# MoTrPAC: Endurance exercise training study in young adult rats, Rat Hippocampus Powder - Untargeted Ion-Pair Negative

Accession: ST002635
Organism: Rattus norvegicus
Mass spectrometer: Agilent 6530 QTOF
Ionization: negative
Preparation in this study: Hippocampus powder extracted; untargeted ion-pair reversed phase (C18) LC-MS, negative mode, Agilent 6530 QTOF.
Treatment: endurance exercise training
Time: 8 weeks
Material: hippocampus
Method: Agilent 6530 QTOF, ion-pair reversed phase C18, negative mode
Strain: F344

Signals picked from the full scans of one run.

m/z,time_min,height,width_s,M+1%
1171.110,1.63,2.1e3,11,44
607.032,1.63,2.0e3,15,-
965.058,1.63,1.3e3,14,-
1094.119,1.63,1.3e3,14,-
1068.040,1.63,1.3e3,18,45
910.138,1.63,1.3e3,13,-
911.057,1.63,1.1e3,11,-
1068.123,1.63,1.1e3,10,-
638.976,1.63,9.3e2,6,-
764.023,1.64,3.0e3,13,-
1046.059,1.64,2.6e3,11,36
947.088,1.64,2.5e3,14,-
748.051,1.64,2.4e3,9,-
1072.136,1.64,2.3e3,15,-
786.005,1.64,1.7e3,9,-
466.014,1.64,1.6e3,10,-
1062.026,1.64,1.5e3,9,42
1193.092,1.64,1.0e3,14,-
923.010,1.64,1.0e3,9,-
828.051,1.64,1.0e3,16,-
953.101,1.64,1.0e3,10,-
1052.074,1.64,9.4e2,15,-
1144.032,1.64,9.4e2,17,-
383.098,1.66,2.6e3,6,-
623.003,1.66,2.0e3,15,-
239.937,1.66,1.9e3,20,-
940.001,1.66,1.5e3,11,-
1084.009,1.66,1.4e3,13,-
901.026,1.66,1.3e3,13,-
824.037,1.66,1.2e3,20,-
868.089,1.66,1.1e3,8,-
801.970,1.66,9.7e2,7,-
942.989,1.66,9.3e2,11,-
905.040,1.68,2.3e3,14,-
1110.089,1.68,1.9e3,15,30
1132.068,1.68,1.2e3,14,-
1129.049,1.68,9.8e2,8,-
1090.020,1.68,9.8e2,13,-
770.031,1.69,1.3e3,14,-
969.068,1.69,1.3e3,15,60
1105.995,1.69,1.0e3,14,-
949.003,1.71,1.1e3,13,-
400.981,1.71,9.6e2,10,-
243.063,1.76,1.9e3,12,-
391.130,1.76,1.0e3,8,-
111.021,1.78,2.6e3,9,-
957.969,1.78,1.4e3,30,-
234.975,1.78,1.3e3,7,-
495.035,1.78,1.1e3,5,-
481.994,1.78,9.6e2,9,-
311.044,1.78,9.4e2,8,-
982.994,1.79,2.4e3,48,-
375.134,1.79,1.5e3,7,-
319.077,1.81,2.8e3,7,-
148.044,1.81,2.1e3,9,-
646.007,1.81,1.2e3,12,-
491.017,1.81,1.1e3,11,-
559.068,1.81,1.0e3,8,-
388.036,1.83,1.5e3,9,-
470.038,1.83,1.3e3,9,-
565.994,1.83,1.2e3,7,-
230.047,1.84,2.6e3,9,-
552.041,1.84,1.2e3,7,-
570.014,1.84,1.2e3,10,-
983.995,1.84,1.0e3,13,-
490.012,1.84,9.9e2,8,-
464.018,1.84,9.9e2,7,-
124.008,1.86,2.8e3,14,-
401.987,1.86,1.2e3,12,-
61.989,1.86,9.7e2,15,-
141.017,1.88,1.9e3,14,-
217.004,1.88,1.8e3,19,-
143.991,1.88,1.1e3,10,-
381.011,1.89,1.5e3,20,-
574.948,1.89,1.3e3,8,-
222.081,1.91,1.4e3,13,-
656.944,1.91,1.1e3,8,-
556.972,1.93,2.1e3,19,-
545.016,1.93,1.1e3,10,-
558.968,1.93,9.7e2,8,-
659.952,1.93,9.6e2,9,-
463.012,1.94,1.8e3,20,-
482.982,1.94,9.5e2,9,-
592.937,1.96,9.3e2,13,-
381.007,1.98,1.1e3,10,-
293.052,1.99,3.0e3,9,-
480.985,1.99,1.6e3,24,-
474.968,1.99,1.5e3,16,-
638.975,1.99,1.5e3,20,-
494.999,1.99,1.0e3,9,-
234.958,2.01,3.5e3,10,-
451.042,2.01,2.1e3,9,-
220.009,2.01,1.6e3,15,-
496.975,2.01,1.6e3,10,-
654.965,2.01,1.4e3,10,-
408.990,2.01,1.4e3,6,-
609.056,2.01,1.4e3,5,-
590.946,2.01,1.0e3,11,-
430.973,2.01,9.3e2,9,-
397.007,2.03,3.1e3,9,-
